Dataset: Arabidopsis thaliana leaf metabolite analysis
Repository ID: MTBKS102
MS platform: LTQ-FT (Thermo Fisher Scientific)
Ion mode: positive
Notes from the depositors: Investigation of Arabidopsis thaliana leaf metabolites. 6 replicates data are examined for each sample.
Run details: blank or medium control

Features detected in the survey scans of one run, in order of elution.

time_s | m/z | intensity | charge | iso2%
2845 | 1103.704 | 1.6e4 | - | -
2845 | 379.038 | 1.4e4 | - | -
2845 | 1123.575 | 8.7e3 | - | -
2845 | 236.186 | 6.3e3 | - | -
2846 | 376.042 | 1.1e4 | - | -
2847 | 235.177 | 1.7e4 | - | -
2848 | 811.919 | 1.2e4 | - | -
2848 | 307.996 | 7.3e3 | - | -
2849 | 1127.691 | 2.0e4 | - | -
2853 | 311.001 | 1.5e4 | - | -
2853 | 1253.533 | 1.4e4 | - | -
2856 | 1109.661 | 1.6e4 | - | -
2860 | 1105.668 | 1.6e4 | - | -
2860 | 379.039 | 1.1e4 | - | -
2860 | 1123.780 | 7.1e3 | - | -
2862 | 378.039 | 6.8e3 | - | -
2877 | 609.264 | 9.6e3 | - | -
2885 | 1125.743 | 1.5e4 | - | -
2885 | 377.041 | 1.1e4 | - | -
2887 | 609.291 | 1.4e4 | - | -
2888 | 609.265 | 6.2e3 | - | -
2890 | 307.997 | 8.6e3 | - | -
2895 | 1123.569 | 1.1e4 | - | -
2896 | 810.387 | 7.5e3 | - | -
2905 | 1109.661 | 1.8e4 | - | -
2906 | 271.188 | 1.7e4 | - | -
2907 | 1122.645 | 8.6e3 | - | -
2908 | 309.004 | 1.5e4 | - | -
2908 | 309.993 | 7.9e3 | - | -
2909 | 821.407 | 1.2e4 | - | -
2912 | 310.000 | 1.7e4 | - | -
2912 | 1106.669 | 7.7e3 | - | -
2916 | 377.042 | 1.3e4 | - | -
2916 | 378.040 | 9.2e3 | - | -
2920 | 309.003 | 9.1e3 | - | -
2923 | 297.290 | 9.6e3 | - | -
2924 | 1123.779 | 8.9e3 | - | -
2926 | 377.041 | 1.1e4 | - | -
2926 | 378.039 | 9.2e3 | - | -
2926 | 610.296 | 8.7e3 | - | -
2927 | 307.996 | 9.3e3 | - | -
2927 | 608.267 | 7.5e3 | - | -
2927 | 1141.659 | 7.4e3 | - | -
2928 | 953.428 | 1.6e4 | - | -
2928 | 1105.669 | 1.4e4 | - | -
2929 | 821.405 | 9.2e3 | - | -
2931 | 256.263 | 1.2e4 | - | -
2932 | 975.565 | 9.0e3 | - | -
2938 | 1234.016 | 1.4e4 | - | -
2938 | 379.039 | 1.1e4 | - | -
2939 | 1123.513 | 7.3e3 | - | -
2940 | 607.292 | 5.5e3 | - | -
2941 | 1122.641 | 8.4e3 | - | -
2942 | 309.004 | 1.4e4 | - | -
2942 | 377.042 | 1.2e4 | - | -
2942 | 1105.669 | 1.1e4 | - | -
2945 | 1109.663 | 1.4e4 | - | -
2945 | 1123.801 | 7.6e3 | - | -
2949 | 821.407 | 8.5e3 | - | -
2950 | 1253.530 | 1.4e4 | - | -
2950 | 1124.779 | 1.1e4 | - | -
2952 | 1123.573 | 8.4e3 | - | -
2954 | 376.042 | 9.1e3 | - | -
2955 | 821.908 | 9.7e3 | - | -
2956 | 1232.021 | 1.7e4 | - | -
2957 | 1123.778 | 9.6e3 | - | -
2960 | 1065.638 | 1.3e4 | - | -
2964 | 1123.949 | 1.4e4 | - | -
2964 | 378.039 | 1.3e4 | - | -
2964 | 1123.532 | 1.1e4 | - | -
2965 | 377.041 | 1.5e4 | - | -
2965 | 1123.581 | 9.4e3 | - | -
2965 | 610.293 | 9.3e3 | - | -
2967 | 376.042 | 1.3e4 | - | -
2974 | 607.292 | 1.8e4 | - | -
2974 | 311.001 | 1.3e4 | - | -
2975 | 847.376 | 9.1e3 | - | -
2977 | 609.290 | 1.5e4 | - | -
2978 | 611.287 | 8.9e3 | - | -
2982 | 271.188 | 1.5e4 | - | -
2987 | 1123.777 | 7.3e3 | - | -
2988 | 378.039 | 9.8e3 | - | -
2991 | 235.175 | 6.7e3 | - | -
2991 | 1123.571 | 8.3e3 | - | -
2994 | 379.038 | 9.4e3 | - | -
2996 | 609.264 | 8.5e3 | - | -
2998 | 311.001 | 1.7e4 | - | -
2999 | 1105.667 | 1.3e4 | - | -
3004 | 376.042 | 1.2e4 | - | -
3010 | 377.042 | 1.2e4 | - | -
3010 | 609.298 | 9.5e3 | - | -
3012 | 1141.656 | 1.2e4 | - | -
3012 | 378.039 | 1.1e4 | - | -
3014 | 1127.690 | 1.6e4 | - | -
3014 | 609.265 | 9.0e3 | - | -
3014 | 1123.563 | 8.9e3 | - | -
3015 | 1110.666 | 8.4e3 | - | -
3019 | 953.431 | 1.6e4 | - | -
3019 | 377.042 | 1.5e4 | - | -
3021 | 309.993 | 9.6e3 | - | -
3022 | 307.996 | 9.0e3 | - | -
3023 | 1123.570 | 9.5e3 | - | -
3024 | 1256.530 | 1.1e4 | - | -
3024 | 1123.778 | 9.3e3 | - | -
3029 | 609.264 | 9.7e3 | - | -
3033 | 311.001 | 1.7e4 | - | -
3035 | 376.042 | 1.2e4 | - | -
3039 | 309.004 | 1.6e4 | - | -
3039 | 1105.668 | 1.3e4 | - | -
3040 | 378.039 | 1.1e4 | - | -
3041 | 376.031 | 7.2e3 | - | -
3043 | 309.993 | 1.1e4 | - | -
3043 | 1123.563 | 7.5e3 | - | -
3044 | 1109.663 | 1.1e4 | - | -
3047 | 609.264 | 1.1e4 | - | -
3048 | 1123.816 | 7.3e3 | - | -
3051 | 377.042 | 1.2e4 | - | -
3052 | 1127.693 | 1.2e4 | - | -
3055 | 309.004 | 1.5e4 | - | -
3057 | 1105.669 | 1.6e4 | - | -
3061 | 378.039 | 1.3e4 | - | -
3064 | 376.042 | 1.2e4 | - | -
3070 | 1123.780 | 8.9e3 | - | -
3075 | 1109.666 | 9.5e3 | - | -
3080 | 1141.658 | 1.9e4 | - | -
3081 | 1175.618 | 1.8e4 | - | -
3081 | 1123.779 | 1.3e4 | - | -
3081 | 1120.730 | 1.2e4 | - | -
3087 | 311.001 | 1.8e4 | - | -
3090 | 378.039 | 1.2e4 | - | -
3102 | 474.256 | 1.2e4 | - | -
3103 | 933.545 | 1.7e4 | - | -
3103 | 1110.667 | 1.1e4 | - | -
3103 | 608.268 | 8.3e3 | - | -
3104 | 994.513 | 1.7e4 | - | -
3105 | 1256.535 | 1.3e4 | - | -
3105 | 585.451 | 1.2e4 | - | -
3105 | 309.993 | 6.6e3 | - | -
3106 | 1123.776 | 8.0e3 | - | -
3108 | 271.188 | 1.7e4 | - | -
3108 | 378.040 | 9.3e3 | - | -
3108 | 1124.590 | 8.4e3 | - | -
3111 | 938.589 | 1.0e4 | - | -
3111 | 1123.588 | 8.5e3 | - | -
3115 | 1124.783 | 8.4e3 | - | -
3119 | 311.001 | 1.6e4 | - | -
3127 | 669.419 | 1.6e4 | - | -
3132 | 1127.691 | 1.8e4 | - | -
3133 | 1232.018 | 1.4e4 | - | -
3134 | 1109.663 | 1.7e4 | - | -
3135 | 1123.487 | 9.5e3 | - | -
3137 | 310.000 | 1.6e4 | - | -
3137 | 1105.667 | 1.5e4 | - | -
3139 | 379.039 | 1.4e4 | - | -
3139 | 609.264 | 1.3e4 | - | -
3145 | 376.041 | 1.3e4 | - | -
3145 | 307.996 | 7.8e3 | - | -
3148 | 311.001 | 2.0e4 | - | -
3150 | 377.041 | 1.4e4 | - | -
3150 | 1109.663 | 1.4e4 | - | -
3151 | 1123.552 | 9.2e3 | - | -
3155 | 1123.534 | 1.0e4 | - | -
3162 | 379.038 | 1.5e4 | - | -
3164 | 309.004 | 1.8e4 | - | -
3166 | 1123.581 | 1.2e4 | - | -
3167 | 378.039 | 1.2e4 | - | -
3168 | 377.041 | 1.5e4 | - | -
3168 | 309.992 | 9.5e3 | - | -
3171 | 1105.668 | 1.6e4 | - | -
3176 | 311.001 | 1.8e4 | - | -
3178 | 611.287 | 1.8e4 | - | -
3184 | 1105.667 | 1.7e4 | - | -
3186 | 1123.585 | 9.8e3 | - | -
3189 | 1109.659 | 1.6e4 | - | -
3190 | 1118.723 | 1.8e4 | - | -
3191 | 376.042 | 1.1e4 | - | -
3195 | 235.184 | 1.6e4 | - | -
3196 | 309.004 | 1.6e4 | - | -
3200 | 309.994 | 1.2e4 | - | -
3202 | 1124.746 | 1.9e4 | - | -
3202 | 695.472 | 1.8e4 | - | -
3202 | 1124.583 | 1.6e4 | - | -
3208 | 609.263 | 1.4e4 | - | -
3226 | 1124.287 | 2.0e4 | 2 | -
3230 | 308.003 | 1.7e4 | - | -
3230 | 1123.538 | 1.2e4 | - | -
3234 | 1123.562 | 1.4e4 | - | -
3241 | 1232.018 | 1.9e4 | - | -
3241 | 1123.456 | 1.7e4 | - | -
3248 | 611.288 | 1.9e4 | - | -
3250 | 379.038 | 1.9e4 | - | -
3262 | 308.003 | 1.6e4 | - | -
3266 | 1127.691 | 2.0e4 | - | -
3270 | 609.292 | 1.6e4 | - | -
3273 | 376.042 | 1.0e4 | - | -
3274 | 1230.026 | 1.2e4 | - | -
3276 | 1232.017 | 1.8e4 | - | -
3276 | 377.041 | 1.3e4 | - | -
3278 | 309.004 | 1.5e4 | - | -
3280 | 309.993 | 1.1e4 | - | -
3282 | 1124.590 | 1.0e4 | - | -
3284 | 376.042 | 9.6e3 | - | -
3285 | 821.406 | 1.5e4 | - | -
3286 | 1240.540 | 1.1e4 | - | -
3288 | 1123.566 | 1.1e4 | - | -
3289 | 1124.822 | 9.7e3 | - | -
3290 | 1123.535 | 1.2e4 | - | -
3291 | 307.996 | 8.0e3 | - | -
3294 | 1065.638 | 1.0e4 | - | -
3294 | 507.366 | 1.5e4 | - | -
3296 | 1109.662 | 1.8e4 | - | -
3299 | 623.287 | 1.7e4 | - | -
3300 | 1141.656 | 2.0e4 | - | -
3305 | 471.247 | 5.9e3 | - | -
3307 | 308.001 | 1.1e4 | - | -
3308 | 441.964 | 3.9e3 | - | -
3312 | 426.999 | 8.1e3 | - | -
3319 | 405.947 | 1.2e4 | - | -
3319 | 389.973 | 8.1e3 | - | -
3319 | 610.285 | 8.0e3 | - | -
3320 | 840.383 | 1.2e4 | - | -
3321 | 829.392 | 1.7e4 | - | -
3322 | 1141.660 | 1.4e4 | - | -
3322 | 309.998 | 9.4e3 | - | -
3329 | 403.983 | 1.6e3 | - | -
3333 | 821.910 | 9.5e3 | - | -
3337 | 830.392 | 1.1e4 | - | -
3337 | 235.181 | 8.0e3 | - | -
3337 | 808.407 | 7.7e3 | - | -
3338 | 810.388 | 1.3e4 | - | -
3338 | 1101.641 | 1.0e4 | - | -
3340 | 265.954 | 1.7e4 | - | -
3342 | 311.997 | 1.5e4 | - | -
3344 | 265.955 | 1.4e4 | - | -
3344 | 269.948 | 7.6e3 | - | -
3345 | 808.406 | 1.1e4 | - | -
3345 | 609.311 | 5.7e3 | - | -
3346 | 309.004 | 8.7e3 | - | -
3347 | 608.268 | 1.5e4 | - | -
3347 | 553.931 | 1.3e4 | - | -
3347 | 224.945 | 5.8e3 | - | -
3347 | 810.364 | 5.3e3 | - | -
3348 | 810.388 | 2.0e4 | 1 | -
3348 | 311.001 | 9.7e3 | - | -
3348 | 830.393 | 8.8e3 | - | -
3348 | 235.181 | 5.9e3 | - | -
3349 | 1102.649 | 5.4e3 | - | -
3351 | 812.423 | 9.8e3 | - | -
3351 | 610.267 | 8.8e3 | - | -
3351 | 309.993 | 5.3e3 | - | -
3352 | 267.951 | 1.9e4 | - | -
3353 | 953.429 | 1.0e4 | - | -
3357 | 265.954 | 1.9e4 | - | -
3357 | 307.996 | 4.4e3 | - | -
3359 | 269.948 | 5.0e3 | - | -
3361 | 821.907 | 1.2e4 | - | -
3362 | 1002.391 | 9.7e3 | - | -
3362 | 1141.656 | 7.4e3 | - | -
3364 | 818.412 | 1.9e4 | - | -
3364 | 821.406 | 1.2e4 | - | -
3368 | 269.948 | 5.8e3 | - | -
3369 | 810.387 | 1.4e4 | - | -
3369 | 609.310 | 5.2e3 | - | -
3370 | 265.954 | 1.4e4 | - | -
3370 | 610.267 | 8.5e3 | - | -
3371 | 610.296 | 1.2e4 | - | -
3372 | 1001.889 | 1.1e4 | - | -
3375 | 819.417 | 1.1e4 | - | -
3376 | 224.945 | 4.3e3 | - | -
3378 | 307.996 | 6.7e3 | - | -
3378 | 265.955 | 3.9e3 | - | -
3379 | 610.266 | 8.7e3 | - | -
3380 | 810.863 | 4.3e3 | - | -
3381 | 267.951 | 1.9e4 | - | -
3381 | 553.931 | 1.3e4 | - | -
3383 | 821.911 | 9.1e3 | - | -
3383 | 811.888 | 4.1e3 | - | -
3384 | 808.406 | 1.2e4 | - | -
3385 | 265.954 | 2.0e4 | - | -
3385 | 267.951 | 1.8e4 | - | -
3385 | 608.269 | 1.4e4 | - | -
3385 | 830.394 | 9.2e3 | - | -
3386 | 269.948 | 7.7e3 | - | -
3387 | 810.866 | 5.1e3 | - | -
3388 | 309.992 | 9.1e3 | - | -
3391 | 626.346 | 1.3e4 | - | -
3391 | 311.001 | 1.0e4 | - | -
3391 | 570.324 | 9.5e3 | - | -
3394 | 265.954 | 1.9e4 | - | -
3397 | 647.238 | 7.5e3 | - | -
3400 | 609.311 | 6.8e3 | - | -
3403 | 810.972 | 8.6e3 | - | -
3405 | 553.931 | 1.3e4 | - | -
3405 | 830.392 | 1.1e4 | - | -
3405 | 811.390 | 7.8e3 | - | -
3405 | 608.268 | 1.2e4 | - | -
3407 | 1101.643 | 7.4e3 | - | -
3409 | 310.000 | 1.3e4 | - | -
3410 | 309.004 | 1.2e4 | - | -
3416 | 267.951 | 2.0e4 | - | -
